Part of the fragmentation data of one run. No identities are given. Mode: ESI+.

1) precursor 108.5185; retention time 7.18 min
55.9370:22 57.9338:17 67.9357:5 72.9359:9 81.9351:7 83.0608:5 86.0054:16 87.0038:100 88.0002:6 89.9527:6 90.9483:12 92.9523:5 96.0093:21 97.0122:33 98.9577:5 99.9496:21 106.0139:16

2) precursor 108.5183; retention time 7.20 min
53.9391:7 54.9374:7 55.9341:16 72.9374:11 83.9369:7 85.0067:8 86.0064:9 86.9776:10 87.0049:100 90.9472:52 93.0195:7 95.0182:7 96.0087:62 96.9323:7 97.0091:58 97.0314:24 97.9910:13 99.9471:28 105.0401:7 106.0158:13 106.9610:13

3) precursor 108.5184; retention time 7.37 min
57.9339:9 72.9334:10 86.0062:10 87.0041:100 90.9064:8 90.9475:40 92.9380:6 94.0109:6 96.0099:55 96.9348:8 97.0059:18 97.0143:17 97.0294:6 98.9421:8 99.9496:32 101.9470:19 105.0197:14 106.9624:7

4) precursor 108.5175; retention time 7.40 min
55.0421:14 55.9336:30 68.9515:16 68.9926:7 72.9364:11 84.9457:6 86.0056:22 87.0039:100 89.9500:7 90.9004:8 90.9479:31 96.0086:30 96.0504:12 96.0919:8 97.0094:25 97.9945:11 99.9480:35 102.9571:18 106.0154:24

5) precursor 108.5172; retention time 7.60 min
55.9331:6 57.9333:8 60.0165:5 72.9357:13 78.0465:5 85.9747:5 86.0070:7 87.0042:100 88.9547:10 90.9462:22 96.0098:77 97.0090:36 98.9580:10 99.9497:6 101.9479:7 105.9257:5 106.0147:14 106.9648:8

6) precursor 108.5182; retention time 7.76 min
55.0549:9 60.0458:17 72.9359:8 87.0043:100 88.0246:6 90.9329:5 90.9470:19 90.9517:23 92.0573:11 95.0998:6 96.0091:23 96.9196:8 97.0114:25 98.0060:7 99.9398:6 99.9476:10 103.0153:5 106.0152:9 106.9624:12

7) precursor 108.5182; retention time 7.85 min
51.0180:8 53.0381:8 57.9339:5 68.9938:6 72.9376:15 86.0050:7 87.0041:100 88.0230:6 90.9517:25 95.0161:4 96.0100:32 96.0585:5 96.9612:4 97.0102:42 99.9502:7 100.9489:4 105.0146:7 105.9554:5 106.0151:11 106.9657:12

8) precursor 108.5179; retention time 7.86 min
53.0388:7 57.9341:12 60.0426:13 72.9369:41 81.0614:7 86.0079:10 87.0044:100 88.0019:10 90.9476:28 93.0084:5 96.0100:57 97.0089:46 97.0323:11 99.9505:21 99.9631:4 104.9629:5 106.0136:9 106.9671:17

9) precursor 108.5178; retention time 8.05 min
55.9330:14 56.9644:9 72.9370:11 77.0382:6 79.9403:7 85.9839:8 86.0046:10 87.0040:100 88.0043:6 89.9492:6 90.9474:30 91.9456:6 91.9954:8 96.0103:48 97.0094:43 99.9468:20 106.0153:22 106.9655:16

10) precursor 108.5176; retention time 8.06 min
55.9358:11 57.9358:6 72.9346:12 77.9975:18 79.9440:6 86.0060:7 87.0044:100 88.0218:9 89.9397:12 90.9464:35 91.0546:9 96.0101:36 97.0089:66 99.9480:20 100.9487:6 105.0164:15 106.0145:37

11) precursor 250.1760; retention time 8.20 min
59.0505:7 92.0615:13 93.0689:10 121.1011:5 146.9781:4 151.9770:6 152.0229:12 152.0391:4 157.0461:5 166.9955:4 167.0583:5 168.9154:7 169.9874:5 169.9980:8 170.9182:15 174.1658:4 177.9426:4 199.9243:4 203.1209:5 213.0050:5 221.0621:4 222.0995:5 222.9385:11 226.9570:8 238.0464:6 242.9333:5 244.9317:4 250.1756:100

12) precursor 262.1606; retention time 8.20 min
59.0308:5 79.0196:11 91.0561:32 95.0152:7 97.0312:6 97.0649:4 97.9909:5 105.0722:11 113.0248:4 117.0695:40 118.0702:7 129.0685:8 151.0595:7 162.0034:10 179.0455:4 180.0161:8 184.9116:5 191.0852:7 194.9872:4 195.0881:4 201.1061:7 203.1249:100 204.1300:14 208.0117:7 214.8652:9 219.1191:5 239.1485:4 242.9668:5

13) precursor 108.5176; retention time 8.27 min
55.9352:7 56.9651:29 63.9207:19 72.9388:11 81.9379:9 86.9471:19 86.9593:7 87.0039:100 88.9499:9 90.9482:51 93.9568:18 94.0142:17 95.0132:15 96.0092:37 97.0094:44 97.0314:19 97.0588:8 99.9489:16 106.0165:60 106.0324:8 106.9624:7

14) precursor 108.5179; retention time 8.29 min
54.9376:10 55.9338:23 57.9329:11 67.9366:9 69.0549:17 72.9365:11 81.9386:5 86.0072:9 87.0040:100 90.9472:42 91.9502:11 93.9583:7 95.9974:10 96.0086:38 97.0091:47 98.9626:6 99.0015:6 99.0128:6 99.9476:41 106.0173:7

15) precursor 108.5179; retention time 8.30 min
45.0348:12 53.9393:11 55.9343:10 56.9651:9 57.9342:18 68.9918:7 70.9415:6 72.9357:23 81.9360:6 86.0055:10 87.0045:100 90.9485:20 93.9559:6 96.0100:57 97.0093:53 97.0302:8 99.9271:7 99.9481:27 105.0143:5 106.0148:32 106.9661:15

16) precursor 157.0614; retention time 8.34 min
51.9400:20 55.9346:28 84.0829:23 88.0764:27 90.9476:37 91.0560:46 95.0178:19 95.0820:21 97.0082:100 98.0616:19 108.9572:67 116.9738:28 117.0679:22 118.9434:33 125.0001:47 125.9579:17 126.9666:31 130.0712:64 131.1194:47 139.9847:17 143.0469:24 148.0148:17 148.0623:24 148.9552:17 148.9634:17 149.9872:32 153.9559:22 154.0116:42

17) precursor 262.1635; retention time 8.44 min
44.9769:4 79.0112:4 79.0198:14 81.0015:9 84.9593:4 88.9685:4 91.0542:40 92.0591:4 95.0157:5 97.0349:9 102.9708:4 105.0758:5 117.0708:20 119.0520:4 129.0688:9 150.1060:7 162.0073:7 179.0921:5 181.0651:8 185.0827:6 201.1105:5 203.0288:5 203.1272:100 204.1271:19 214.9595:4 219.1166:7 239.1439:6 239.1560:11

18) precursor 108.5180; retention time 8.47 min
55.9345:13 57.9342:19 72.9362:25 81.9331:7 85.0066:6 86.9482:8 87.0037:100 88.0231:8 88.9503:16 90.9466:54 93.9575:15 96.0105:84 97.0097:86 97.0407:8 99.9467:12 99.9536:12 102.9544:9 106.0036:6 106.0143:22

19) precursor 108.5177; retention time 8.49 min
51.0245:7 67.9973:16 70.9409:10 72.9372:12 75.9446:7 81.9388:11 86.0094:7 86.0621:8 87.0038:100 88.0049:7 90.9469:44 95.0395:7 96.0098:65 97.0107:33 97.0264:7 97.9550:12 99.9481:10 106.0157:16 106.9026:9

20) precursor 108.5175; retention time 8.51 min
56.9632:16 57.9349:45 57.9457:10 71.9417:11 72.9373:8 80.0479:9 86.0066:21 87.0041:100 87.0599:7 88.0034:7 89.9477:8 90.9470:38 91.0529:9 92.9407:7 96.0082:26 97.0093:52 97.0301:8 99.9453:16 100.0092:9 105.9389:12 106.0145:35

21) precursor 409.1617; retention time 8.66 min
89.0587:2 91.0463:2 106.0731:1 108.0759:1 133.1059:2 157.0750:1 162.0383:1 179.0539:1 181.0337:2 194.9561:2 194.9957:3 195.1189:3 221.0661:1 237.1536:1 260.9835:2 274.8648:2 283.2410:2 286.0589:2 302.9743:2 317.2064:1 318.2590:2 349.1837:2 351.1074:1 351.8311:2 370.9320:2 373.1966:1 404.0567:1 409.1674:100

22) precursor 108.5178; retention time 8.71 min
55.0412:8 55.9341:7 57.9343:9 71.9286:11 72.9382:7 86.0062:11 86.9740:5 87.0032:100 90.9476:39 91.0536:5 96.0092:45 97.0101:73 97.0303:5 99.9472:22 105.0135:5 106.0155:15

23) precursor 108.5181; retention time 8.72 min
55.9340:16 56.9649:5 72.9368:7 80.0475:5 86.0058:4 87.0046:100 88.9543:5 89.0054:4 90.9472:20 93.9585:4 95.0092:4 96.0094:32 96.9548:5 97.0100:28 99.9474:10 106.0159:15 106.9621:5

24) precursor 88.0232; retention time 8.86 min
45.0323:29 55.9351:100 86.0344:15 86.0985:20

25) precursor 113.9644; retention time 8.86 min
57.9364:8 72.9370:25 89.0019:11 90.9484:26 98.0086:32 99.0045:7 99.0127:25 100.0228:6 104.9527:15 106.9997:7 107.0115:30 107.0421:7 107.9727:17 108.9587:100 109.0107:11 110.9632:17 112.0548:9

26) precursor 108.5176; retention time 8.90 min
72.9382:44 74.9362:6 77.0387:11 82.0641:12 85.9995:6 86.0067:11 87.0045:100 87.8744:8 87.9159:6 88.0029:8 88.9505:10 90.9475:27 91.9322:12 96.0095:53 97.0100:34 99.9476:30 106.0146:37 106.9465:8 106.9593:6

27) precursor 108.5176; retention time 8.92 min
55.9337:19 57.9341:8 72.9371:16 75.9485:6 78.9993:6 84.0015:6 86.0062:11 87.0051:100 89.9408:6 90.9475:63 93.9578:6 96.0100:52 97.0096:74 97.1238:6 98.9645:10 99.1146:10 99.9463:8 102.9556:5 106.0148:28

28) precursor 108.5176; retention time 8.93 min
55.9352:36 57.9343:11 60.0452:26 72.9361:18 84.9466:8 86.0069:21 87.0043:100 87.0352:10 88.0224:14 90.9466:63 92.9519:18 96.0098:45 97.0093:57 97.9524:9 98.0134:16 99.9498:20 106.0139:44

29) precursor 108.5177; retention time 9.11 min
68.8820:12 81.9362:13 84.9437:6 86.0064:9 87.0047:100 87.1036:7 88.0033:7 88.9529:6 90.9494:51 91.0581:21 92.9477:5 96.0097:44 97.0100:74 98.9550:5 99.9444:6 100.9490:5 102.9557:5 105.0062:5 106.0150:19 106.9617:6

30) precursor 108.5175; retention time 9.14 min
53.0382:7 57.9345:14 80.0516:5 82.0301:4 87.0042:100 88.0046:6 89.9494:6 90.9483:22 92.9556:17 93.9579:13 96.0093:25 97.0089:28 98.0138:6 99.9493:14 102.9560:10 106.0149:31 106.0284:4

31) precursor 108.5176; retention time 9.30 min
55.9350:6 56.9633:10 57.9358:12 57.9461:5 81.0421:5 87.0042:100 88.0044:8 88.9536:5 90.9469:34 96.0105:34 97.0098:45 97.0281:11 99.9479:16 102.9644:7 103.0138:5 106.0152:35 106.0357:6 106.9619:5

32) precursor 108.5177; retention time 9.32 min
55.0376:15 57.9351:44 65.0415:10 68.9954:13 72.9369:16 86.0065:16 87.0039:100 88.0041:7 90.9469:21 93.9555:10 94.8754:7 95.9996:9 96.0096:36 97.0095:77 99.9474:9 101.0131:7 102.9451:9 106.0151:53

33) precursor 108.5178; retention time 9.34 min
55.9341:8 56.9653:24 60.0439:9 72.9365:32 81.0716:23 81.9410:11 86.0069:9 87.0031:92 88.9493:11 90.9461:36 91.9479:11 94.0128:35 96.0091:33 97.0097:100 97.0311:30 98.1010:13 98.9371:8 99.9483:20 102.9563:9 104.0177:10 106.0136:39 107.0173:10

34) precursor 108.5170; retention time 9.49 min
54.9363:4 57.9348:6 68.9409:4 72.9195:10 72.9377:6 81.9363:7 86.0058:8 86.0499:4 87.0036:100 88.0041:5 88.0293:9 90.9458:15 93.9555:14 96.0100:19 97.0085:35 97.0556:13 98.0138:7 104.0207:4 105.9338:7 106.0162:19 106.9620:5

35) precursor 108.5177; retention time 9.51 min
55.9333:13 71.9858:8 87.0044:100 89.9483:9 91.0545:13 92.0464:8 92.0521:10 92.9007:9 92.9475:9 93.0586:14 93.9196:9 96.0100:93 97.0091:47 99.0112:11 99.9457:11 105.0133:9 106.0144:35

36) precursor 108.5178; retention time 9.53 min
53.0395:4 53.9402:5 55.9341:4 56.9642:13 57.9352:12 72.9379:9 80.0492:6 81.9389:17 87.0035:100 88.0056:4 90.9476:21 96.0124:40 97.0091:71 97.9494:6 98.9316:6 99.9510:14 105.9381:6 106.0151:48 106.0722:5 106.0837:5

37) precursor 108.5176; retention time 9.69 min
55.9343:7 84.9458:5 87.0034:100 88.0051:13 90.0936:5 90.9471:10 95.0118:7 95.0527:9 96.0095:55 96.8849:4 96.9422:7 97.0105:53 99.9461:5 104.0159:4 106.0136:17

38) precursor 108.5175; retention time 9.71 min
53.9402:10 55.9345:14 57.9346:9 65.0231:7 69.0459:6 72.9376:7 81.9374:6 86.0058:17 87.0048:100 88.0036:10 90.9478:25 91.0537:6 96.0096:26 97.0102:71 99.0146:8 99.9452:5 101.9484:10 102.9579:6 106.0143:28 106.9633:6

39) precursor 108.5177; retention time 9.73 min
55.9310:14 56.9640:18 57.9352:12 72.9382:12 81.9586:10 84.0048:20 85.0053:9 86.9058:10 87.0039:100 88.0067:26 90.9482:67 91.0578:21 92.9489:30 96.0098:72 97.0088:46 99.9462:38 106.0149:28

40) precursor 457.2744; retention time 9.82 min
81.0673:7 116.9482:11 123.1144:4 138.0671:7 169.0170:9 173.0926:4 175.1096:7 193.1037:3 199.1478:5 206.8950:7 213.1630:6 250.1747:5 251.2184:4 252.0592:4 258.9760:7 286.2452:5 299.1953:4 303.1316:4 309.1041:9 317.2157:6 340.7907:4 346.1735:6 351.1769:4 384.7783:4 400.2426:4 436.1891:4 436.9865:4 457.2778:100

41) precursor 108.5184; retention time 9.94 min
56.9653:21 57.9338:15 72.9389:10 86.0056:8 87.0049:100 90.9471:90 91.0517:21 91.9388:9 96.0103:36 97.0091:89 97.9911:12 98.0060:9 99.9473:26 102.9561:26 104.0161:17 106.0150:71 106.0643:12 106.9634:9

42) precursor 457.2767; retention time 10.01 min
81.0561:9 85.0997:7 87.0423:5 133.1004:8 149.0224:7 155.0167:5 164.9224:5 170.9803:20 175.1517:10 191.1060:6 193.1659:5 197.1717:4 203.1010:7 226.9343:4 243.0157:5 259.0670:8 267.1128:6 274.9167:8 293.2115:5 294.2367:7 317.1997:4 322.8369:14 326.1604:7 377.1960:7 390.2738:12 403.1656:8 433.3950:11 457.2773:100

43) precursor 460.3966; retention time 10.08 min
54.9071:5 57.0703:5 58.0653:2 71.0862:3 85.0293:3 85.1032:4 89.0627:4 95.0878:4 105.0491:5 121.0995:3 125.0591:3 144.1033:2 145.1040:2 149.0978:2 164.1263:5 236.1516:2 256.0034:2 284.9312:2 315.1643:3 315.1890:3 316.2118:3 333.2173:5 355.2169:2 418.1975:3 426.8846:2 458.2781:6 458.2912:5 460.3993:100

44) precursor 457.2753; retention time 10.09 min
45.0285:7 45.0352:10 85.1028:12 105.0530:7 105.0700:6 121.0642:9 134.0934:12 144.1020:7 145.1088:8 153.0068:7 184.8862:7 185.0101:7 187.1421:6 209.1134:9 218.1343:7 220.9315:10 313.0023:8 315.1793:14 321.3308:10 328.9765:11 334.6949:6 356.2329:13 373.2363:15 377.0735:6 417.1193:6 441.3248:7 442.3397:8 457.2804:100

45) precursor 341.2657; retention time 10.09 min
60.0451:58 82.0712:44 83.0871:78 92.9973:58 115.0544:36 116.0767:56 130.0945:56 133.9809:64 135.1186:50 147.1030:69 147.1144:100 152.0044:89 159.0770:97 160.9880:100 165.1236:53 171.0883:44 171.1185:42 175.1469:67 180.0218:67 189.0911:67 203.0384:36 207.0243:64 251.9282:64 253.1116:47 254.2637:67 304.2401:100 305.1359:81 339.1295:53

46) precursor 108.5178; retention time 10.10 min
56.9647:6 57.9354:7 67.0426:7 72.9348:13 81.0539:5 84.0050:7 86.0067:10 87.0033:100 88.0029:7 90.9473:22 93.9557:11 96.0099:35 96.9169:6 97.0096:71 98.0255:5 98.0997:7 98.9487:5 99.9471:16 106.0149:54 106.9623:9

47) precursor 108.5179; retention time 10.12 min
55.0433:19 55.9353:26 66.0451:16 72.9389:32 84.9437:10 85.0088:7 86.0052:17 86.9744:14 87.0048:90 87.0844:8 88.0035:30 89.9507:9 90.9471:36 92.9454:10 93.0840:14 93.9595:20 96.0094:38 97.0102:100 100.0222:7 106.0145:37 106.9630:10 107.0128:7

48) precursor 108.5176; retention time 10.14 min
55.9328:68 57.9350:21 82.0669:17 86.9863:18 87.0044:90 88.0058:28 89.9524:28 90.9464:51 91.0552:39 92.9455:18 92.9871:58 93.9561:46 95.0355:21 96.0095:69 97.0105:80 99.9483:22 106.0132:100 106.9692:27

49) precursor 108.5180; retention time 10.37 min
55.9308:12 57.9343:9 58.9354:7 72.9350:23 84.9458:12 87.0036:100 87.8804:7 88.9550:13 90.9478:30 92.9467:9 96.0090:51 97.0099:69 97.9535:34 99.9495:16 100.9426:10 101.9485:20 102.9472:11 104.0191:8 106.0147:58

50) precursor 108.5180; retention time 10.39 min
55.9341:9 57.9323:4 72.9345:6 74.9977:6 79.0404:5 86.0067:10 87.0044:97 88.0049:5 89.9645:5 90.9450:9 92.9468:6 93.9566:13 96.0091:24 97.0092:100 97.9903:9 99.9466:7 99.9514:6 100.9489:4 102.9568:8 106.0163:37

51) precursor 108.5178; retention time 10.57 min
56.9655:21 57.9365:51 57.9469:18 69.9944:10 72.9364:18 81.9354:16 82.0652:18 86.0051:11 87.0034:100 88.0021:14 88.9494:9 90.9478:42 91.0528:9 96.0099:13 97.0078:39 97.0321:24 97.8708:11 99.9500:12 102.9542:14 106.0144:38 106.9624:15

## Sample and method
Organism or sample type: Dictyotales
Mass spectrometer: UHPLC-ESI-MS qTof
Study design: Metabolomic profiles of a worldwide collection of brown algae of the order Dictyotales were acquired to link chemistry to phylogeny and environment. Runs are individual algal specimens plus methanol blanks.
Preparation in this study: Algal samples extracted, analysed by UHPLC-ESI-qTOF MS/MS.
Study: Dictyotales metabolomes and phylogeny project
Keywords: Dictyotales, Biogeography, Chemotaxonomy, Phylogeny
